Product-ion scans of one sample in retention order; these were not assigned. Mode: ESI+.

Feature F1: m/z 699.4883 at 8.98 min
peaks <- data.frame(mz = c(184.0759, 185.0794, 699.4891),
  intensity = c(100, 4, 28))

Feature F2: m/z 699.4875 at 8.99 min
peaks <- data.frame(mz = c(184.0758, 699.4874),
  intensity = c(100, 41))

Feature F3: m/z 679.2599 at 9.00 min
peaks <- data.frame(mz = c(108.0893, 117.0925, 337.1075, 338.1132, 365.1409, 366.1435, 367.1425),
  intensity = c(5, 4, 41, 11, 100, 20, 3))

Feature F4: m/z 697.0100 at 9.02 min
peaks <- data.frame(mz = c(115.0788, 117.0926, 157.1066, 175.1339, 184.0756, 186.1260, 389.2548, 447.3024, 505.3425, 563.3846, 621.4335, 679.4716, 693.4634, 694.4703),
  intensity = c(23, 57, 34, 69, 24, 33, 59, 45, 63, 33, 35, 30, 100, 88))

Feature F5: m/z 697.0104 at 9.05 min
peaks <- data.frame(mz = c(115.0773, 117.0924, 157.1075, 157.1233, 175.1367, 184.0762, 389.2536, 447.2970, 505.3439, 563.3841, 679.4713, 693.4662, 694.4745, 695.4665),
  intensity = c(39, 99, 49, 43, 51, 66, 37, 92, 90, 67, 52, 100, 94, 46))

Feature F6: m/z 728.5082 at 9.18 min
peaks <- data.frame(mz = c(175.1340, 184.0759, 185.0783, 389.2557, 447.2969, 505.3399, 542.5006, 679.4706, 725.5063, 725.8422, 726.1771, 726.5130, 726.8500, 728.5085),
  intensity = c(4, 70, 3, 4, 4, 4, 4, 3, 27, 26, 22, 12, 4, 100))

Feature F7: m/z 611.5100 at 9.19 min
peaks <- data.frame(mz = c(303.2322, 331.2653, 332.2695, 609.3443, 609.5334, 611.5074),
  intensity = c(9, 12, 4, 50, 4, 100))

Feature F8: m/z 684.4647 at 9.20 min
peaks <- data.frame(mz = c(337.1046, 338.1092, 339.1081, 365.1435, 366.1460, 367.1490, 679.4705, 680.9496, 681.4504, 681.9484, 684.4622),
  intensity = c(17, 9, 5, 18, 16, 21, 6, 18, 7, 5, 100))

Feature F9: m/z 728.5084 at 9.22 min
peaks <- data.frame(mz = c(117.0915, 175.1354, 184.0758, 389.2570, 447.3003, 505.3389, 563.3856, 621.4283, 725.5081, 725.8430, 726.1768, 726.5096, 726.8447, 728.5086),
  intensity = c(4, 2, 33, 2, 4, 3, 2, 3, 14, 17, 10, 5, 3, 100))

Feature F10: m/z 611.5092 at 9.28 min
peaks <- data.frame(mz = c(198.0727, 331.2603, 332.2666, 609.3479, 611.5092),
  intensity = c(2, 7, 4, 17, 100))

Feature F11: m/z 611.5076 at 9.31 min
peaks <- data.frame(mz = c(283.2678, 301.2192, 331.2623, 332.2717, 337.1075, 609.3463, 611.5087),
  intensity = c(3, 3, 16, 3, 2, 27, 100))

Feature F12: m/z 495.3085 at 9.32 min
peaks <- data.frame(mz = c(95.0862, 495.3059),
  intensity = c(5, 100))

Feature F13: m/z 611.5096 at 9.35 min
peaks <- data.frame(mz = c(331.2646, 332.2742, 337.1084, 609.3446, 611.5079),
  intensity = c(13, 2, 4, 21, 100))

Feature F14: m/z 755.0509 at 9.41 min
peaks <- data.frame(mz = c(115.0775, 117.0925, 157.1077, 175.1343, 184.0752, 186.1268, 233.1767, 389.2562, 447.3000, 505.3390, 563.3836, 621.4256, 679.4660, 737.5045),
  intensity = c(43, 100, 52, 59, 37, 49, 44, 92, 86, 83, 78, 42, 53, 40))

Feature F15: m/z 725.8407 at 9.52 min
peaks <- data.frame(mz = c(117.0918, 184.0756, 380.2520, 389.2584, 409.2763, 438.2946, 447.2996, 467.3167, 467.8165, 496.3397, 505.3384, 563.3783, 679.4651, 725.8443),
  intensity = c(10, 24, 5, 6, 6, 5, 4, 6, 5, 6, 7, 4, 5, 100))

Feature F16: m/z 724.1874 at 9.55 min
peaks <- data.frame(mz = c(117.0923, 157.1077, 175.1351, 184.0757, 380.2564, 409.2699, 438.2961, 467.3172, 496.8360, 505.3408, 525.3621, 563.3848, 621.4381, 679.4684),
  intensity = c(35, 33, 40, 100, 29, 51, 51, 47, 29, 25, 28, 34, 23, 24))

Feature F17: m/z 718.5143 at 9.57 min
peaks <- data.frame(mz = c(117.0932, 175.1337, 184.0758, 186.1264, 380.2495, 389.2568, 409.2726, 438.2915, 447.2970, 467.3138, 496.3337, 496.8409, 621.4258, 679.4744),
  intensity = c(16, 16, 100, 15, 14, 16, 26, 21, 32, 19, 18, 16, 20, 14))

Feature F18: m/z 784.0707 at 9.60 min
peaks <- data.frame(mz = c(117.0922, 157.1237, 175.1361, 184.0756, 186.1249, 215.1479, 233.1759, 389.2534, 447.2990, 505.3404, 563.3840, 621.4247, 679.4718, 737.5126),
  intensity = c(100, 45, 82, 38, 43, 36, 48, 67, 92, 95, 78, 63, 58, 40))

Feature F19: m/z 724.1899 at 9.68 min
peaks <- data.frame(mz = c(117.0921, 175.1393, 184.0732, 233.1752, 273.1884, 380.2515, 389.2549, 409.2732, 438.2910, 447.2965, 467.3191, 505.3455, 563.3892, 621.4202),
  intensity = c(76, 47, 46, 49, 53, 63, 82, 93, 55, 100, 65, 63, 45, 87))

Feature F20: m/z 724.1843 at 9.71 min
peaks <- data.frame(mz = c(108.0844, 117.0922, 175.1340, 184.0752, 389.2576, 409.2734, 438.2895, 447.2831, 467.3137, 496.3304, 554.3666, 563.3816, 621.4274, 679.4659),
  intensity = c(36, 100, 61, 72, 41, 76, 83, 35, 57, 44, 36, 91, 91, 44))

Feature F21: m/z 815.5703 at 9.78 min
peaks <- data.frame(mz = c(117.0917, 175.1345, 184.0745, 313.2047, 331.2122, 389.2566, 447.2962, 505.3379, 563.3810, 621.4222, 679.4626, 737.5104, 795.5628, 815.5703),
  intensity = c(7, 4, 3, 2, 2, 6, 6, 7, 7, 5, 4, 2, 2, 100))

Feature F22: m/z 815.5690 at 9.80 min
peaks <- data.frame(mz = c(117.0928, 175.1343, 186.1252, 233.1763, 389.2516, 447.2969, 505.3370, 563.3852, 621.4257, 679.4656, 680.4695, 737.5106, 795.5521, 815.5716),
  intensity = c(4, 3, 4, 3, 4, 6, 5, 4, 5, 3, 2, 4, 3, 100))

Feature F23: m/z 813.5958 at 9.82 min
peaks <- data.frame(mz = c(117.0925, 157.1249, 175.1341, 186.1262, 233.1759, 389.2546, 447.2957, 505.3403, 563.3819, 621.4242, 622.4316, 679.4645, 680.4656, 737.5126),
  intensity = c(82, 47, 92, 60, 53, 91, 90, 100, 89, 66, 47, 83, 36, 56))

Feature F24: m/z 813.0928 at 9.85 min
peaks <- data.frame(mz = c(115.0774, 117.0931, 175.1344, 186.1261, 233.1751, 389.2567, 447.2943, 505.3411, 563.3818, 621.4311, 679.4619, 680.4709, 737.5068, 795.5506),
  intensity = c(48, 92, 48, 47, 44, 58, 69, 100, 68, 60, 74, 33, 54, 36))

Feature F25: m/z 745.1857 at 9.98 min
peaks <- data.frame(mz = c(117.0924, 175.1346, 215.1452, 262.2542, 380.2507, 389.2546, 409.2743, 438.2897, 447.2950, 467.3154, 467.8153, 679.4681, 737.5037, 745.1887),
  intensity = c(9, 5, 6, 9, 7, 6, 7, 9, 7, 10, 6, 6, 7, 100))

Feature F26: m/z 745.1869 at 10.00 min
peaks <- data.frame(mz = c(99.0820, 117.0927, 175.1348, 380.2484, 389.2493, 409.2692, 438.2933, 447.3010, 467.3180, 496.3362, 621.4251, 679.4709, 737.5158, 745.1880),
  intensity = c(5, 8, 5, 7, 7, 6, 7, 5, 7, 11, 6, 8, 7, 100))

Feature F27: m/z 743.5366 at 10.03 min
peaks <- data.frame(mz = c(233.1756, 262.2547, 380.7558, 409.2726, 438.2947, 438.7958, 467.3101, 496.3316, 505.3355, 525.8611, 554.3790, 621.4225, 679.4602, 737.5197),
  intensity = c(45, 68, 48, 82, 100, 48, 92, 61, 80, 49, 73, 52, 48, 50))

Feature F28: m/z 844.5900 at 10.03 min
peaks <- data.frame(mz = c(117.0913, 157.1051, 175.1357, 186.1247, 215.1453, 389.2564, 447.3014, 505.3380, 563.3824, 621.4247, 679.4662, 737.5044, 795.5576, 844.5911),
  intensity = c(8, 3, 5, 3, 3, 5, 6, 5, 7, 5, 4, 4, 5, 100))

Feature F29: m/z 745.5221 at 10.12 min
peaks <- data.frame(mz = c(117.0929, 409.2662, 409.7734, 438.2929, 438.7897, 447.2942, 467.3159, 496.3335, 505.3375, 525.3536, 554.3838, 563.3802, 737.5165, 745.5221),
  intensity = c(10, 16, 9, 16, 8, 10, 10, 18, 10, 10, 8, 9, 8, 100))

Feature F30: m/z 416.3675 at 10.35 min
peaks <- data.frame(mz = c(150.0687, 151.0764, 152.0804, 177.0932, 191.1075, 192.1116, 205.1252, 416.3706),
  intensity = c(25, 100, 13, 5, 20, 4, 3, 31))

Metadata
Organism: Homo sapiens
MS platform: maXis
Preparation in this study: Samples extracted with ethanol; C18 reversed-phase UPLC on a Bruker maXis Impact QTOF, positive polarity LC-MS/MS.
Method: C18 RP-UPLC maXis Impact positive mode
Material: feces
Clinical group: healthy late preterm infant
MassIVE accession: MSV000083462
